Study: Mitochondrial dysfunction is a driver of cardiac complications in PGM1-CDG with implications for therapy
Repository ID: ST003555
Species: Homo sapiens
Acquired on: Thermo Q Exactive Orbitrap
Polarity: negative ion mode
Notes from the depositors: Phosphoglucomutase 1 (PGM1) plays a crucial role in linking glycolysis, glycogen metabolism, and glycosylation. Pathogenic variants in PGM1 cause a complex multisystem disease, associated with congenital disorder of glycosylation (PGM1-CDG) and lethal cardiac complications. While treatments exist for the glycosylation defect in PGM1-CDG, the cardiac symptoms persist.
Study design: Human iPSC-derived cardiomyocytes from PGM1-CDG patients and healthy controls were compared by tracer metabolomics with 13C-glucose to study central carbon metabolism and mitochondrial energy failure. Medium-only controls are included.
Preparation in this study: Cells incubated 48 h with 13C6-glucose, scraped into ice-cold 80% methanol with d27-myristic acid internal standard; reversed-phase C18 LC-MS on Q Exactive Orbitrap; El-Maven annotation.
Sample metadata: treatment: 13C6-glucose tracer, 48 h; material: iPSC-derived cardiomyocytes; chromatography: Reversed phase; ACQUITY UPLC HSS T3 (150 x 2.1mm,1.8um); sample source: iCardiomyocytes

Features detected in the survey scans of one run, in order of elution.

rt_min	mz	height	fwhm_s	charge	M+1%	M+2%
19.42	132.924	5.4e6	21	-	-	-
19.42	116.921	5.4e6	76	-	-	-
19.42	121.030	3.2e6	400	-	-	-
19.42	113.926	2.4e6	212	-	-	-
19.42	114.934	1.3e6	344	-	-	-
19.42	169.048	1.3e6	87	-	-	-
19.42	133.924	6.5e5	108	-	-	-
19.43	127.001	4.0e6	76	-	-	-
19.43	352.158	1.4e6	59	-	-	-
19.43	117.919	1.3e6	118	-	-	-
19.43	365.031	9.5e5	14	-	-	-
19.44	201.026	1.5e7	25	1	6	14
19.44	283.028	4.1e6	23	1	5	14
19.44	202.026	1.8e6	23	-	-	-
19.44	305.023	1.5e6	32	-	-	-
19.44	187.010	1.1e6	23	-	-	-
19.44	236.992	6.7e5	17	-	-	-
19.44	202.988	6.2e5	32	-	-	-
19.45	156.991	1.3e6	54	-	-	-
19.45	189.008	8.6e5	37	-	-	-
19.45	269.013	6.0e5	21	-	-	-
19.45	197.043	5.3e5	75	-	-	-
19.47	209.004	6.4e5	45	-	-	-
19.47	212.093	5.9e5	137	-	-	-
19.47	381.009	4.9e5	20	-	-	-
19.48	100.934	1.0e7	20	-	-	-
19.48	217.003	8.6e6	39	-	-	-
19.48	141.092	8.1e6	16	-	-	-
19.48	117.929	3.0e6	360	-	-	-
19.48	299.006	1.9e6	27	-	-	-
19.48	185.043	1.2e6	69	-	-	-
19.48	183.028	6.4e5	67	-	-	-
19.48	257.151	6.1e5	27	-	-	-
19.49	147.030	7.8e5	2	-	-	-
19.50	317.976	1.2e6	54	-	-	-
19.50	229.057	5.9e5	26	-	-	-
19.51	244.155	2.3e6	31	-	-	-
19.52	218.006	5.7e5	34	-	-	-
19.54	169.012	1.6e6	76	-	-	-
19.54	316.978	1.1e6	39	-	-	-
19.60	155.002	3.1e6	204	-	-	-
19.60	208.950	7.9e5	60	-	-	-
19.61	100.934	9.3e6	6	-	-	-
19.61	235.974	3.9e6	82	-	-	-
19.61	171.066	1.8e6	38	-	-	-
19.61	118.927	8.0e5	114	-	-	-
19.62	238.109	1.6e6	23	1	12	-
19.62	99.082	1.6e6	30	-	-	-
19.64	221.140	1.1e6	61	-	-	-
19.64	260.187	7.1e5	54	-	-	-
19.65	141.092	1.1e7	10	-	-	-
19.67	147.030	1.1e6	9	-	-	-
19.69	100.934	9.2e6	76	-	-	-
19.69	235.979	4.9e5	64	-	-	-
19.70	163.040	1.3e6	32	-	-	-
19.75	212.075	1.6e7	31	-	-	-
19.75	141.092	1.2e7	7	-	-	-
19.75	157.087	1.0e7	32	1	9	-
19.75	234.976	7.2e6	26	-	-	-
19.75	236.971	2.9e6	78	-	-	-
19.75	147.020	7.9e5	543	-	-	-
19.75	145.062	7.0e5	95	-	-	-
19.75	289.010	6.6e5	6	-	-	-
19.76	239.090	9.3e5	28	-	-	-
19.77	203.129	1.6e6	71	-	-	-
19.79	579.028	3.7e6	13	1	17	6
19.79	601.010	5.7e5	10	-	-	-
19.81	234.976	6.9e6	13	-	-	-
19.81	199.098	6.9e5	30	-	-	-
19.82	212.075	1.5e7	5	-	-	-
19.83	147.030	1.3e6	8	-	-	-
19.83	239.140	5.3e5	28	-	-	-
19.86	141.092	1.3e7	4	-	-	-
19.90	212.075	1.6e7	4	-	-	-
19.90	187.098	4.3e6	27	1	10	-
19.91	146.046	5.0e5	117	-	-	-
19.93	147.030	1.5e6	6	-	-	-
19.96	159.103	8.2e6	61	-	-	-
19.96	158.119	6.4e6	136	-	-	-
19.96	147.030	1.8e6	2	-	-	-
19.96	198.114	1.6e6	38	-	-	-
19.96	272.187	7.3e5	42	1	17	-
19.96	289.010	7.0e5	3	-	-	-
19.96	270.091	4.8e5	129	-	-	-
20.03	141.092	1.6e7	2	-	-	-
20.03	200.166	6.1e5	98	-	-	-
20.04	234.976	6.1e6	46	-	-	-
20.04	288.181	2.8e6	138	-	-	-
20.04	228.160	2.4e6	117	-	-	-
20.04	195.100	1.8e6	21	1	11	-
20.04	302.197	5.0e5	43	-	-	-
20.04	254.103	4.8e5	26	-	-	-
20.05	113.097	1.4e7	16	-	-	-
20.08	114.093	9.7e5	87	-	-	-
20.08	108.996	7.0e5	39	-	-	-
20.09	209.067	1.7e6	69	-	-	-
20.09	114.101	1.1e6	23	-	-	-
20.11	286.239	2.1e6	44	1	18	-
20.11	289.185	4.4e5	129	-	-	-
20.12	212.075	1.5e7	6	-	-	-
20.12	147.030	1.7e6	10	-	-	-
20.14	222.150	9.8e5	41	1	15	-
20.16	113.097	1.2e7	13	-	-	-
20.18	212.075	1.5e7	6	-	-	-
20.18	274.166	2.3e6	36	-	-	-
20.19	185.130	5.1e5	35	-	-	-
20.20	147.030	1.7e6	5	-	-	-
20.20	159.122	5.2e5	108	-	-	-
20.21	186.114	4.3e6	25	1	9	-
20.21	169.087	2.4e6	38	-	-	-
20.21	270.207	6.1e5	62	-	-	-
20.22	135.045	6.5e5	25	-	-	-
20.24	171.103	5.2e6	28	-	-	-
20.24	122.025	2.7e6	422	-	-	-
20.24	125.097	1.5e6	35	1	9	-
20.24	157.106	4.8e5	60	-	-	-
20.25	116.921	4.7e6	12	-	-	-
20.25	147.030	1.8e6	2	-	-	-
20.28	212.075	1.5e7	3	-	-	-
20.28	184.098	1.7e6	32	-	-	-
20.28	337.286	5.4e5	35	-	-	-
20.30	172.106	5.0e5	25	-	-	-
20.31	397.307	4.5e5	29	-	-	-
20.32	115.040	6.6e6	149	-	-	-
20.32	200.129	3.6e6	23	1	12	-
20.32	147.030	1.9e6	4	-	-	-
20.32	270.135	6.3e5	38	-	-	-
20.33	504.944	1.2e6	33	1	11	-
20.33	521.984	7.7e5	38	-	-	-
20.36	482.962	7.8e6	34	1	11	-
20.37	147.030	1.9e6	2	-	-	-
20.39	212.075	1.5e7	9	-	-	-
20.40	182.119	1.1e6	56	-	-	-
20.43	159.103	9.1e6	16	-	-	-
20.44	214.109	1.9e6	38	-	-	-
20.44	144.103	1.0e6	65	-	-	-
20.44	240.124	9.0e5	78	-	-	-
20.46	87.009	8.3e6	165	-	-	-
20.46	101.025	6.0e6	182	-	-	-
20.46	132.924	4.6e6	31	-	-	-
20.46	147.030	2.0e6	7	-	-	-
20.46	298.238	5.9e5	24	-	-	-
20.47	159.103	1.0e7	3	-	-	-
20.47	116.921	4.3e6	3	-	-	-
20.48	212.075	1.5e7	3	-	-	-
20.48	202.109	2.8e6	140	1	10	-
20.48	256.228	1.6e6	21	1	17	-
20.52	116.921	3.9e6	32	-	-	-
20.52	214.181	2.7e6	112	1	15	-
20.52	250.108	6.0e5	26	-	-	-
20.53	240.124	7.1e5	4	1	19	-
20.53	200.093	5.3e5	122	-	-	-
20.55	159.103	1.2e7	4	-	-	-
20.59	147.030	2.1e6	8	-	-	-
20.59	224.129	2.0e6	58	-	-	-
20.59	240.124	7.3e5	5	-	-	-
20.61	212.075	1.6e7	4	-	-	-
20.66	147.030	2.0e6	3	-	-	-
20.66	290.197	4.8e5	32	-	-	-
20.67	168.067	7.9e5	68	-	-	-
20.68	130.944	1.4e7	2	-	-	-
20.69	145.014	3.7e6	82	-	-	-
20.70	130.944	1.5e7	25	-	-	-
20.70	399.323	1.5e6	43	1	25	-
20.71	212.075	1.6e7	4	-	-	-
20.73	590.927	9.7e5	27	1	17	-
20.73	296.186	4.6e5	25	-	-	-
20.76	116.929	1.3e7	2	-	-	-
20.76	147.030	2.0e6	9	-	-	-
20.76	241.106	1.1e6	31	-	-	-
20.76	618.922	7.9e5	25	-	-	-
20.78	527.971	3.2e6	35	-	-	-
20.78	96.960	1.1e6	50	-	-	-
20.79	617.585	8.8e5	16	-	-	-
20.80	511.006	5.4e5	37	1	25	-
20.81	191.020	4.6e6	28	-	-	-
20.82	507.994	1.6e6	20	1	14	-
20.87	133.014	4.3e6	61	-	-	-
20.88	99.009	5.6e5	27	-	-	-
20.90	212.075	1.6e7	2	-	-	-
20.90	244.939	6.1e5	30	-	-	-
20.90	499.412	5.4e5	17	-	-	-
20.91	161.110	5.5e5	18	-	-	-
20.93	319.212	2.1e6	13	1	19	-
20.93	147.030	1.8e6	8	-	-	-
20.94	133.014	4.6e6	16	1	4	-
20.94	242.140	2.2e6	21	-	-	-
20.94	532.445	9.7e5	2	-	-	-
20.94	633.049	6.4e5	2	-	-	-
20.94	543.436	6.1e5	2	-	-	-
20.94	252.491	4.7e5	2	-	-	-
20.99	116.929	8.8e6	15	-	-	-
21.01	186.114	4.8e6	25	1	11	-
21.01	175.061	8.7e5	98	-	-	-
21.03	142.124	8.1e6	16	1	9	-
21.03	147.030	1.2e6	12	-	-	-
21.06	141.017	1.2e7	8	-	-	-
21.06	200.859	5.4e5	39	-	-	-
21.14	256.119	5.7e5	73	-	-	-
21.15	141.017	1.2e7	2	-	-	-
